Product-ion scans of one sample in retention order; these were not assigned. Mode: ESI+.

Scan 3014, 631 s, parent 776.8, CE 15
strong (>30%): 454.8 443.1 407.3
medium (5-30%): 371.7 392.1 752.4 619.3 661.8 720.1 701.9 319.8 167.1 732.3 714.9 767.1 541.3 231.1 157.1 723.7
weak (<5%): 454.8 538.3 723.2 738.4 714.4 315.2 317.1 379.2 470.2 560.3 735.9 776.6 296.2 129.1 643.8 316.1 363.7

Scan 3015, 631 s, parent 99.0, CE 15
strong (>30%): 84.7

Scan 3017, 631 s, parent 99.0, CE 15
strong (>30%): 76.8 91.7 96.4 82.2 65.6 65.1 52.8
medium (5-30%): 64.0 68.7 86.0 92.5 99.3 56.9 75.0 76.2 80.6 51.5 61.3 51.5 68.0 69.0
weak (<5%): 79.1 62.0 76.9

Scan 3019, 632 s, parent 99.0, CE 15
strong (>30%): 86.6 73.1 73.1

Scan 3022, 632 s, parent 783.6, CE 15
strong (>30%): 235.7 703.7 174.1 62.7 125.4 53.2 58.7 54.4 107.7 66.1 77.0 60.9 388.5 66.7 52.5 60.6 780.5
medium (5-30%): 231.5 52.5 279.6 82.2 126.5 155.9 588.4 420.0 57.0 781.4 547.3 180.9 369.3 423.1 612.2 758.6 476.3 780.7 748.9

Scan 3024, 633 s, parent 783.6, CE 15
strong (>30%): 606.2 783.9 354.9 779.4
medium (5-30%): 197.1 298.9 129.1 120.1 744.5 514.3 265.7 278.1 641.3 682.8 592.4 407.2 660.0 102.1 356.8 504.8 278.1 700.9 517.0 210.6 561.0 671.3 780.9 772.1 326.1 339.0 779.6 511.3 250.8 336.1 320.1 535.6

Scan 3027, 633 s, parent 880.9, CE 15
strong (>30%): 814.8 855.7 878.6 847.8 225.4 863.1 820.0 871.5 863.3 53.2 252.3 819.5 763.6 829.7 784.8 93.0
medium (5-30%): 699.3 877.2 824.9 874.3 876.6 843.7 880.9 808.8 129.2 353.4 831.4 62.6 732.5 765.8 823.0 654.3 880.6 143.8 771.2 829.2

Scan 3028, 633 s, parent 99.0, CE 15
strong (>30%): 68.8
medium (5-30%): 54.6

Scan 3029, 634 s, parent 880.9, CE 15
strong (>30%): 331.6 817.1 357.8 802.2 871.2
medium (5-30%): 877.5 760.2 847.4 742.0 275.8 614.8 101.1 410.5 880.8 487.3 858.4 672.4 538.0 225.1 870.5 876.5 212.1 741.5 336.1 650.0 820.4 556.9 131.7 164.9 181.1 226.2 711.5 768.1 601.3 630.7 750.3

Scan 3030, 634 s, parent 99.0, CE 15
strong (>30%): 86.0 50.2

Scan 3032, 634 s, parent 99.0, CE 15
strong (>30%): 51.3 59.9 56.5 57.9 80.5 57.9 80.2 84.4 52.6 91.2 95.3 52.8 67.4
medium (5-30%): 79.4 73.5 56.1 94.0 54.7 51.2 58.0 79.0 68.1 50.9 59.0 54.9
weak (<5%): 99.1 54.9 66.0

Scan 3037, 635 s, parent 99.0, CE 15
strong (>30%): 66.0 66.4 65.1 86.9 59.0 81.8 68.2 59.3 99.3 56.4 70.5 70.7
medium (5-30%): 62.7 52.4 90.8 84.6 55.7 85.5 61.9 75.6 52.2 88.0 57.9 65.0 59.9 71.0 53.0 61.1 54.9 85.1
weak (<5%): 92.9 68.1 66.1

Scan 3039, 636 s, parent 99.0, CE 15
strong (>30%): 85.3 59.3

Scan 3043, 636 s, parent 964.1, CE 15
strong (>30%): 195.7 124.3 588.7 198.0 956.1 871.6 845.9 764.2 925.8 808.6 334.3 266.0
medium (5-30%): 954.7 918.1 672.5 894.7 908.2 854.1 900.9 738.9 951.3 590.5 721.7 752.8 815.1 927.7 745.1 916.8 124.5 919.9 124.7 923.2 240.1 804.2 732.8 856.8

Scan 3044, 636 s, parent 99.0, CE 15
strong (>30%): 84.0

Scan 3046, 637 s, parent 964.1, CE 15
strong (>30%): 624.6 820.0 930.7 898.1 802.9 583.3 872.2 938.9 845.6 956.6 715.1 884.4 935.5 737.4 761.9 554.3 879.5 289.1 931.1 867.8 299.5 861.1 945.5 897.2
medium (5-30%): 857.7 964.4 914.7 730.9 828.9 948.0 686.7 81.9 221.6 896.3 558.2 191.0

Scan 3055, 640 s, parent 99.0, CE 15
strong (>30%): 56.1 75.2 65.1 62.7 57.9 59.3

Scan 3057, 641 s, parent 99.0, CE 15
strong (>30%): 60.1

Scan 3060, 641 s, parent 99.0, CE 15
strong (>30%): 50.9
medium (5-30%): 85.0

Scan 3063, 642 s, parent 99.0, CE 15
strong (>30%): 60.6 50.2 76.3 55.2 90.7 76.0 89.5 53.3 53.5 97.2 64.2 53.0 84.6 53.6 83.0 93.5 53.9 50.7 50.7
medium (5-30%): 51.1

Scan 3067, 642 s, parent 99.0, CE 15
strong (>30%): 95.9 70.7 62.7
medium (5-30%): 80.1

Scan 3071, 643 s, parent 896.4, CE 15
strong (>30%): 860.2 893.1 707.0 868.5 890.6 782.0 546.7 72.8 833.7 800.4 67.2 345.1 85.6 214.5 51.5 803.9 781.5 881.5
medium (5-30%): 222.1 866.5 54.0 208.6 75.5 110.1 51.8 873.7 55.9 166.0 767.1 850.9 793.9 811.2 61.0 251.5 865.6 724.9

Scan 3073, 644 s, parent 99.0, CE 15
strong (>30%): 69.9

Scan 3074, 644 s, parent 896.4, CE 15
strong (>30%): 68.9 526.1 252.7
medium (5-30%): 730.8 777.8 850.2 771.4 804.9 896.2 852.7 794.4 762.1 731.8 891.5 333.2 720.9 121.1 219.1 824.1 467.8 696.8 583.7 648.1 697.3 738.8 238.0 240.4 195.1 846.2 690.2 886.7 226.1 597.4 129.1 156.7 841.6

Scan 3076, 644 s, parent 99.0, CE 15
strong (>30%): 71.3

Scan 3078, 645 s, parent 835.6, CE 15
strong (>30%): 830.8 816.8 51.7 810.6 53.9 811.1 90.2 825.5 134.8 138.8 826.7 633.1 94.1 722.4 818.5 110.1 138.4 138.2 178.1 61.0 50.6 825.8 54.7 822.1 141.2 756.0 734.3 573.3 112.2
medium (5-30%): 164.7 305.0 823.0 752.8 96.7 827.4 54.4

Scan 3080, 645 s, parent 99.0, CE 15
strong (>30%): 91.1 69.4 60.7 64.1

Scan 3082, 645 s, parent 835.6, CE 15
strong (>30%): 749.0 640.8 809.5 793.2 86.1
medium (5-30%): 129.1 778.6 798.4 747.4 530.2 761.7 819.8 707.7 614.4 741.0 818.9 813.7 340.2 414.2 762.7 217.1 296.1 86.3 528.4 598.3 654.6 687.4 712.9 811.7 584.2 690.4 466.3 711.4 172.1 482.2 602.3

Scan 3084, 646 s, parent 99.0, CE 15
strong (>30%): 65.3

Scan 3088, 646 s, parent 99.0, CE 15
strong (>30%): 65.8
medium (5-30%): 57.1 80.7

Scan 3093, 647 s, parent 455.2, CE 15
strong (>30%): 455.3
medium (5-30%): 151.6 325.2 381.2
weak (<5%): 353.2 437.2 152.2 301.1 362.5 325.2 383.2 352.2 86.1 326.2 303.5 312.8 395.6 199.1 256.7 436.6 439.2 407.2 356.7 438.2 206.9 305.0 301.1 365.2 134.0 155.1 327.2 333.1 455.2 442.3 442.4 377.1

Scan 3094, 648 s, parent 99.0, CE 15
strong (>30%): 71.3 65.5

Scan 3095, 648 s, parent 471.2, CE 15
strong (>30%): 159.0 471.2 471.2
medium (5-30%): 471.2 227.9 296.9 427.4 457.1 141.0 326.0 136.9 213.0 434.1 202.9 315.9 236.8 52.4 387.7
weak (<5%): 338.5 228.8 159.6 251.0 348.8 269.0

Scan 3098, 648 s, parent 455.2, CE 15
strong (>30%): 455.2
medium (5-30%): 325.2
weak (<5%): 381.2 275.2 437.2 97.1 338.6 326.2 455.3 446.8 455.2 407.2 361.4 308.2 283.1 240.8 394.1 353.2 437.2 248.9 265.8

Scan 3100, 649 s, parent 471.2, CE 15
strong (>30%): 471.2 235.5
medium (5-30%): 457.7 414.7 114.2 280.9 248.1 124.1 271.1 326.8 324.4 98.1 395.1 231.1 325.8 471.0 313.0 461.0 351.1 471.3

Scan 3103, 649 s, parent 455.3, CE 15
strong (>30%): 455.2
medium (5-30%): 200.8 116.2 132.1 57.6 300.8 185.5 325.2 71.8
weak (<5%): 66.5 70.5 76.3 122.0 52.8 81.9 134.1 361.3 112.0 125.0 77.1 108.9 103.8 202.5 82.0 122.7 91.2 278.1 381.2 125.4 326.2 55.6 107.7 166.0 437.2 221.9 71.9

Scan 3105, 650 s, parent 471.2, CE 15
strong (>30%): 471.2
medium (5-30%): 185.0 291.0 162.5 238.8 453.2 186.9
weak (<5%): 372.2 137.9 163.8 199.1 341.2 379.9 393.1 183.1 237.6 305.5 103.0 206.1 214.8 370.0 471.1 157.1 388.7 263.9 471.3 388.2 391.4 235.0 402.3 64.2 327.8 245.1 366.7

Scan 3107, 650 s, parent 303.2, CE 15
strong (>30%): 282.0 291.4
medium (5-30%): 79.1 233.1 149.1 281.8 142.1 180.9 131.1 155.1 262.2 252.1 227.2 109.1 172.9 172.9 132.1 95.4 121.0 116.9 131.2 249.1 227.2 72.0 102.0 226.2 107.1 215.9 218.1 202.2

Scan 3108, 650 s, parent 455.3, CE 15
strong (>30%): 455.3
medium (5-30%): 76.1 325.2 189.2
weak (<5%): 437.2 310.1 381.2 301.1 281.4 125.1 455.3 399.5 440.0 268.1 326.2 381.3 439.2 308.2 322.9 301.1 329.2 264.0 431.9 409.0 357.1 413.3 241.8 327.2 455.2 102.0 438.2

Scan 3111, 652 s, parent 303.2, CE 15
strong (>30%): 155.1 201.2 226.2 157.0 205.1 102.0 132.0 85.1 143.9
medium (5-30%): 113.9 213.2 71.1 148.1 78.0 120.0 132.9 133.1 221.9 226.2 252.9 146.1 115.1 164.1 204.8

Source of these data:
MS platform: Waters SYNAPT G2-S
